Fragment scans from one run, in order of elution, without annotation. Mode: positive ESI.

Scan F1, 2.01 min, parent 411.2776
Peak m/z:
70.065, 72.083, 116.072, 169.141, 171.150, 199.147, 213.126, 214.130
norm. int.:
10, 6, 10, 2, 12, 3, 100, 12

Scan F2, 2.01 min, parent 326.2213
Peak m/z:
70.066, 86.084, 94.067, 98.059, 116.068, 120.048, 122.097, 146.022, 157.105, 165.130, 172.043, 173.045, 181.007, 181.093, 183.153, 185.104, 185.175, 190.036, 190.123, 198.052, 211.140, 213.125, 214.127, 215.141, 216.145, 227.133, 228.172, 229.157, 230.153, 237.125, 245.162, 276.090, 285.111, 312.224, 321.196, 324.184
norm. int.:
19, 7, 7, 8, 25, 7, 7, 9, 9, 6, 7, 6, 11, 18, 20, 7, 13, 7, 8, 9, 13, 100, 49, 21, 7, 8, 7, 13, 9, 7, 7, 8, 14, 6, 11, 8

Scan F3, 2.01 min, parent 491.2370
Peak m/z:
70.067, 120.082, 126.052, 147.080, 153.065, 154.056, 164.029, 171.076, 182.047, 183.052, 183.168, 195.117, 197.126, 205.102, 208.107, 215.140, 216.145, 217.136, 218.142, 221.061, 227.098, 229.155, 230.156, 231.135, 236.105, 239.144, 244.133, 245.131, 246.051, 246.137, 247.122, 263.072, 264.072, 341.191, 367.205, 410.202
norm. int.:
6, 5, 4, 6, 8, 6, 4, 20, 52, 6, 4, 4, 5, 4, 4, 6, 6, 12, 11, 7, 5, 100, 16, 4, 4, 6, 22, 23, 10, 5, 4, 5, 4, 12, 5, 5

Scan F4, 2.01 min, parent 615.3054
Peak m/z:
84.083, 129.105, 150.058, 181.101, 195.111, 209.100, 213.125, 222.125, 240.137, 241.127, 247.113, 248.117, 249.123, 258.112, 286.142, 340.139, 341.178, 351.170, 358.145, 369.179, 466.233
norm. int.:
2, 10, 4, 4, 2, 4, 2, 4, 17, 2, 100, 5, 4, 2, 4, 3, 2, 10, 2, 13, 3

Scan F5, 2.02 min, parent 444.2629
Peak m/z:
70.067, 84.080, 102.056, 110.069, 116.073, 127.047, 136.075, 147.077, 148.091, 158.113, 166.147, 168.092, 173.125, 183.114, 199.080, 199.182, 201.132, 213.148, 215.153, 216.099, 217.119, 218.052, 226.125, 227.105, 231.101, 244.133, 245.112, 247.122, 256.130, 273.206, 284.111, 314.186, 341.132, 342.216, 359.188, 402.124
norm. int.:
24, 11, 11, 10, 10, 11, 14, 33, 9, 13, 9, 10, 19, 12, 14, 12, 10, 12, 15, 10, 10, 10, 16, 30, 25, 100, 25, 10, 13, 10, 10, 9, 9, 10, 9, 10

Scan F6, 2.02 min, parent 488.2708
Peak m/z:
82.064, 84.080, 86.096, 98.059, 99.090, 120.083, 125.079, 129.067, 146.027, 147.077, 157.070, 168.059, 175.130, 181.091, 182.049, 183.149, 195.116, 197.130, 198.124, 199.104, 212.110, 213.123, 217.137, 224.069, 229.157, 241.087, 244.133, 245.138, 247.137, 261.152, 324.142, 341.185, 342.199, 344.188, 371.124, 486.354
norm. int.:
10, 12, 7, 10, 7, 67, 9, 12, 8, 28, 7, 8, 7, 17, 25, 8, 9, 12, 8, 15, 8, 13, 39, 8, 67, 10, 100, 42, 11, 8, 10, 73, 16, 7, 7, 7

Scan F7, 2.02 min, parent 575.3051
Peak m/z:
70.066, 120.080, 156.071, 157.057, 167.127, 183.132, 185.086, 198.129, 199.078, 201.145, 216.106, 217.135, 224.089, 226.123, 229.159, 234.112, 244.130, 245.131, 246.131, 253.160, 287.149, 305.191, 313.137, 314.140, 315.204, 323.177, 331.164, 342.712, 346.213, 392.102, 395.264, 399.215, 428.213, 429.218, 470.766, 575.304
norm. int.:
20, 18, 11, 10, 11, 12, 11, 14, 10, 9, 12, 73, 10, 24, 17, 18, 10, 41, 14, 10, 10, 10, 10, 12, 11, 16, 24, 9, 9, 11, 11, 10, 100, 20, 11, 10

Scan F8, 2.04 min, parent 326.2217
Peak m/z:
70.065, 71.067, 72.087, 86.097, 87.098, 101.041, 114.090, 116.071, 118.073, 144.046, 155.161, 171.146, 172.041, 180.051, 181.093, 183.146, 185.164, 190.035, 191.050, 193.122, 195.116, 197.083, 207.114, 209.109, 211.142, 213.126, 214.023, 214.128, 215.139, 225.196, 229.150, 239.101, 240.127, 241.056, 241.128, 257.048
norm. int.:
14, 4, 3, 9, 3, 3, 4, 16, 3, 4, 3, 4, 12, 4, 4, 16, 6, 10, 4, 4, 4, 3, 3, 7, 4, 100, 4, 15, 9, 4, 9, 5, 4, 4, 3, 3

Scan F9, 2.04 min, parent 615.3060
Peak m/z:
70.065, 102.056, 129.113, 150.064, 181.107, 185.060, 195.113, 209.088, 212.113, 213.091, 215.143, 222.126, 223.104, 229.153, 230.120, 240.134, 244.131, 247.112, 248.115, 249.111, 258.105, 279.158, 286.139, 322.178, 339.203, 341.206, 342.180, 345.205, 351.162, 358.145, 369.175, 376.166, 386.165, 448.223, 466.225, 597.271
norm. int.:
5, 4, 5, 6, 4, 3, 5, 10, 3, 3, 3, 7, 4, 8, 5, 17, 5, 100, 7, 12, 4, 4, 6, 3, 3, 3, 5, 3, 8, 6, 21, 3, 3, 4, 6, 5

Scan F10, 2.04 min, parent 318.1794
Peak m/z:
70.066, 84.079, 107.080, 116.069, 120.080, 121.084, 127.090, 135.087, 147.113, 153.104, 157.073, 160.072, 170.130, 173.122, 181.101, 182.090, 185.082, 186.110, 191.117, 201.104, 203.125, 217.132, 227.118, 228.130, 229.140, 239.105, 244.169, 245.129, 255.116, 266.161, 282.148, 283.158, 300.171, 301.180, 308.114, 316.120
norm. int.:
41, 16, 17, 14, 12, 11, 14, 12, 18, 10, 12, 13, 15, 28, 58, 11, 22, 12, 12, 11, 11, 15, 18, 12, 12, 12, 25, 12, 18, 14, 12, 21, 100, 14, 14, 12

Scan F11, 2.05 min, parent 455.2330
Peak m/z:
70.066, 71.067, 72.070, 84.044, 84.085, 102.056, 150.098, 156.084, 167.078, 169.138, 169.209, 181.093, 183.146, 195.070, 197.127, 211.144, 212.106, 213.088, 215.141, 216.137, 222.098, 223.116, 226.137, 229.122, 241.084, 244.129, 245.120, 257.116, 282.137, 292.116, 306.182, 320.128, 338.154, 360.178, 363.160, 453.216
norm. int.:
12, 6, 6, 8, 7, 6, 6, 9, 21, 8, 7, 9, 22, 7, 14, 11, 6, 9, 100, 25, 11, 8, 8, 6, 7, 7, 21, 6, 6, 7, 6, 7, 7, 7, 7, 7

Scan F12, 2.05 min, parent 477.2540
Peak m/z:
70.064, 85.041, 87.092, 113.071, 118.087, 124.040, 141.063, 150.058, 151.064, 152.899, 157.095, 164.067, 168.069, 184.106, 185.094, 196.137, 201.120, 214.053, 221.100, 229.155, 230.157, 233.117, 237.126, 245.071, 249.093, 261.134, 270.155, 279.136, 311.142, 312.189, 326.183, 356.101, 364.704, 377.136, 378.132, 395.205
norm. int.:
8, 7, 6, 7, 8, 7, 6, 17, 31, 7, 17, 6, 9, 9, 19, 7, 9, 22, 13, 100, 18, 6, 7, 6, 14, 6, 10, 10, 6, 7, 8, 8, 8, 8, 16, 7

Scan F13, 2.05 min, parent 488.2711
Peak m/z:
70.072, 84.044, 113.071, 120.087, 141.109, 147.074, 156.076, 182.046, 186.049, 197.134, 201.140, 210.087, 215.130, 217.133, 218.126, 229.149, 232.116, 234.033, 237.157, 244.132, 245.132, 254.164, 262.162, 263.061, 272.127, 284.121, 286.166, 293.163, 300.156, 308.137, 314.106, 341.182, 376.075, 379.227, 402.174, 486.283
norm. int.:
7, 15, 8, 16, 8, 15, 7, 9, 7, 12, 8, 9, 14, 34, 7, 13, 6, 8, 9, 100, 50, 9, 7, 6, 6, 8, 10, 6, 13, 8, 7, 73, 7, 8, 9, 8

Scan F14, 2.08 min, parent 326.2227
Peak m/z:
70.066, 72.081, 86.096, 98.060, 116.071, 117.078, 126.057, 132.082, 135.095, 146.024, 147.030, 165.138, 169.134, 172.045, 178.062, 180.108, 181.093, 183.151, 184.155, 185.094, 185.164, 190.035, 197.129, 199.121, 209.097, 211.142, 213.125, 214.128, 215.078, 215.140, 222.127, 229.156, 259.075, 282.233, 322.178, 323.186
norm. int.:
27, 2, 13, 6, 24, 4, 3, 3, 3, 7, 3, 5, 3, 4, 3, 3, 3, 13, 3, 3, 11, 8, 4, 3, 4, 3, 100, 10, 4, 6, 4, 11, 3, 3, 3, 2

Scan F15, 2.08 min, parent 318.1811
Peak m/z:
68.054, 70.064, 84.075, 85.064, 98.065, 99.064, 120.081, 125.072, 147.114, 153.101, 155.106, 157.105, 160.077, 166.089, 173.134, 180.090, 181.100, 182.106, 186.084, 200.075, 209.124, 210.124, 223.154, 227.119, 228.118, 244.168, 245.175, 254.137, 255.115, 256.119, 272.174, 282.176, 300.174, 301.176, 310.154, 310.772
norm. int.:
12, 19, 15, 10, 10, 12, 12, 38, 57, 23, 11, 12, 16, 11, 10, 10, 14, 10, 15, 10, 15, 11, 11, 68, 23, 51, 14, 14, 34, 17, 12, 10, 100, 32, 14, 13

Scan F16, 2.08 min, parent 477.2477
Peak m/z:
70.063, 86.096, 101.074, 110.072, 124.033, 150.056, 151.060, 152.002, 157.098, 168.069, 177.080, 183.148, 185.103, 188.037, 199.112, 205.067, 214.054, 215.138, 220.146, 227.068, 229.156, 230.156, 235.071, 237.121, 238.117, 249.101, 249.954, 263.065, 281.085, 286.177, 297.039, 338.077, 369.222, 376.202, 378.129, 379.134
norm. int.:
5, 7, 9, 6, 8, 18, 33, 5, 32, 20, 6, 9, 5, 5, 6, 10, 26, 7, 5, 5, 100, 11, 5, 12, 8, 8, 5, 12, 7, 8, 5, 5, 5, 5, 25, 9

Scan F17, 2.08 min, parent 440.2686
Peak m/z:
70.066, 86.098, 126.062, 130.046, 147.107, 153.104, 167.083, 171.071, 183.150, 184.107, 196.058, 197.125, 198.079, 199.112, 211.144, 212.105, 213.095, 215.131, 229.154, 230.118, 231.097, 245.164, 257.119, 262.131, 264.147, 295.130, 300.162, 308.169, 309.136, 310.141, 313.158, 326.204, 326.310, 327.163, 402.225, 423.226
norm. int.:
6, 9, 8, 6, 6, 6, 14, 5, 14, 37, 13, 9, 7, 11, 24, 100, 26, 5, 40, 32, 5, 5, 6, 6, 7, 5, 9, 7, 9, 7, 6, 16, 6, 30, 5, 5

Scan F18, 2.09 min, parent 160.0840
Peak m/z:
77.039, 93.062, 96.055, 105.039, 116.052, 117.059, 118.064, 119.079, 130.065, 132.052, 142.068, 144.039, 145.058
norm. int.:
25, 10, 17, 12, 12, 100, 45, 11, 26, 30, 14, 12, 29

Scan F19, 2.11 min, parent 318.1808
Peak m/z:
84.083, 101.111, 120.084, 125.075, 130.084, 132.085, 135.013, 137.087, 139.072, 147.115, 151.076, 153.104, 154.103, 174.074, 181.099, 188.077, 199.065, 199.121, 200.078, 203.114, 211.078, 215.116, 217.137, 226.158, 227.123, 228.123, 237.105, 238.156, 244.168, 245.144, 255.116, 256.119, 258.122, 283.117, 300.171, 301.178
norm. int.:
19, 5, 25, 15, 8, 8, 5, 7, 5, 16, 5, 40, 8, 6, 14, 5, 5, 8, 8, 5, 6, 6, 11, 8, 31, 13, 6, 5, 20, 5, 25, 11, 5, 8, 100, 24

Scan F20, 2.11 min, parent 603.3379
Peak m/z:
86.096, 130.053, 136.078, 147.079, 169.138, 197.130, 198.134, 227.108, 233.130, 244.131, 245.136, 261.125, 342.184, 360.195, 361.195, 407.197, 408.183, 504.248
norm. int.:
2, 3, 6, 12, 8, 27, 3, 4, 8, 100, 14, 10, 3, 6, 2, 10, 2, 4

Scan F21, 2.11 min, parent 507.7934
Peak m/z:
155.097, 180.113, 181.104, 191.081, 195.117, 207.108, 208.112, 209.094, 213.124, 217.119, 226.118, 237.118, 238.130, 246.123, 263.129, 266.133, 276.163, 286.151, 292.127, 296.173, 314.172, 315.184, 322.178, 327.170, 328.169, 345.166, 346.159, 363.169, 364.182, 391.176, 442.217, 446.219, 473.226, 474.208, 475.220, 491.234
norm. int.:
21, 12, 12, 12, 15, 12, 15, 23, 27, 100, 14, 33, 17, 20, 12, 46, 19, 14, 14, 13, 80, 14, 12, 12, 18, 26, 32, 40, 18, 15, 15, 21, 25, 44, 17, 30

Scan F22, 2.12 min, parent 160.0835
Peak m/z:
105.051, 116.041, 117.056, 118.062, 130.069, 131.073, 132.082, 142.069, 146.058
norm. int.:
55, 28, 72, 100, 55, 47, 37, 48, 47

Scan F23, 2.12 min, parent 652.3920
Peak m/z:
86.097, 101.069, 180.114, 181.101, 183.146, 198.123, 208.110, 209.098, 211.142, 213.126, 217.120, 218.124, 226.119, 276.173, 294.181, 296.157, 314.173, 315.176, 321.195, 322.179, 339.205, 340.206, 391.235, 419.227, 427.256, 436.255, 634.362, 635.365
norm. int.:
4, 2, 4, 3, 2, 3, 11, 5, 7, 3, 21, 4, 5, 7, 3, 5, 100, 11, 4, 16, 17, 6, 4, 5, 5, 5, 8, 3

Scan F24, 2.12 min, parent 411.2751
Peak m/z:
70.061, 72.081, 86.096, 110.072, 116.073, 119.080, 120.080, 129.074, 139.087, 153.104, 169.130, 170.056, 171.148, 172.187, 193.061, 197.094, 200.148, 203.125, 211.142, 213.124, 214.124, 217.127, 219.113, 220.983, 227.110, 231.127, 234.179, 241.087, 262.080, 272.195, 275.116, 285.143, 291.137, 307.153, 312.188, 392.203
norm. int.:
4, 9, 3, 4, 12, 5, 6, 4, 6, 6, 6, 5, 13, 6, 3, 5, 5, 6, 3, 100, 6, 4, 6, 4, 4, 4, 5, 4, 4, 5, 4, 4, 3, 6, 10, 4

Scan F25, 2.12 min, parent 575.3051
Peak m/z:
120.081, 164.116, 167.124, 173.122, 185.095, 187.077, 191.135, 195.122, 198.125, 201.127, 215.141, 216.139, 217.136, 218.141, 226.124, 229.155, 230.113, 245.125, 246.133, 263.092, 267.134, 296.174, 320.316, 323.174, 330.208, 331.161, 332.170, 341.185, 350.197, 363.173, 365.180, 428.218, 429.217, 430.229, 458.333, 575.310
norm. int.:
33, 9, 9, 11, 15, 14, 9, 10, 28, 10, 18, 11, 77, 10, 30, 18, 57, 17, 19, 11, 9, 19, 11, 14, 11, 55, 20, 11, 24, 9, 10, 100, 26, 12, 10, 10

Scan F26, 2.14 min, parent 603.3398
Peak m/z:
70.065, 136.077, 147.080, 169.136, 197.131, 227.106, 233.130, 244.132, 245.133, 261.125, 360.197, 407.195, 504.254
norm. int.:
3, 5, 8, 13, 19, 3, 5, 100, 7, 4, 5, 7, 3

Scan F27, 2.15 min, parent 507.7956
Peak m/z:
70.065, 110.071, 155.094, 180.109, 181.102, 191.080, 199.110, 208.114, 209.097, 213.127, 217.120, 218.123, 226.122, 232.128, 235.126, 237.118, 246.123, 249.109, 263.134, 266.132, 300.143, 314.173, 315.180, 318.160, 327.156, 328.184, 342.197, 345.169, 346.158, 362.190, 363.182, 446.219, 473.225, 474.213, 475.209, 491.235
norm. int.:
9, 24, 28, 8, 8, 21, 14, 20, 8, 13, 100, 12, 7, 9, 8, 17, 8, 9, 13, 53, 10, 69, 8, 9, 8, 20, 8, 28, 18, 9, 31, 14, 22, 45, 11, 12

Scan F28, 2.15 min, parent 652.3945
Peak m/z:
70.066, 181.099, 195.118, 198.127, 207.097, 208.110, 209.092, 211.143, 217.120, 218.123, 226.122, 276.172, 294.183, 296.161, 314.174, 315.174, 321.195, 322.183, 339.205, 340.212, 419.231, 427.253, 436.254, 634.356, 635.354
norm. int.:
3, 5, 2, 2, 4, 12, 8, 6, 24, 4, 6, 6, 3, 6, 100, 13, 5, 7, 19, 3, 4, 4, 5, 9, 4

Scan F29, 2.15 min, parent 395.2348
Peak m/z:
70.066, 86.096, 110.073, 120.083, 125.075, 129.922, 148.060, 155.097, 181.100, 183.153, 193.070, 205.110, 208.106, 211.143, 217.118, 221.104, 225.129, 244.131, 248.118, 249.097, 261.142, 266.129, 267.130, 275.189, 278.126, 300.156, 301.117, 314.150, 327.160, 328.146, 339.197, 349.708, 363.160, 364.160, 368.256, 375.248
norm. int.:
44, 36, 100, 10, 9, 9, 8, 32, 19, 9, 9, 12, 17, 24, 35, 9, 10, 9, 14, 29, 8, 85, 10, 11, 15, 14, 9, 10, 14, 13, 11, 9, 17, 9, 8, 11

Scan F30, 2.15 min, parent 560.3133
Peak m/z:
86.097, 102.056, 140.070, 169.096, 203.104, 204.109, 217.121, 218.123, 219.125, 231.101, 232.106, 245.115, 326.169, 328.150, 330.205
norm. int.:
9, 2, 5, 2, 31, 3, 100, 7, 2, 54, 6, 7, 3, 2, 6

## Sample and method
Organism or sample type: Pseudomonas aeruginosa
Acquired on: microTOF LC
Sample: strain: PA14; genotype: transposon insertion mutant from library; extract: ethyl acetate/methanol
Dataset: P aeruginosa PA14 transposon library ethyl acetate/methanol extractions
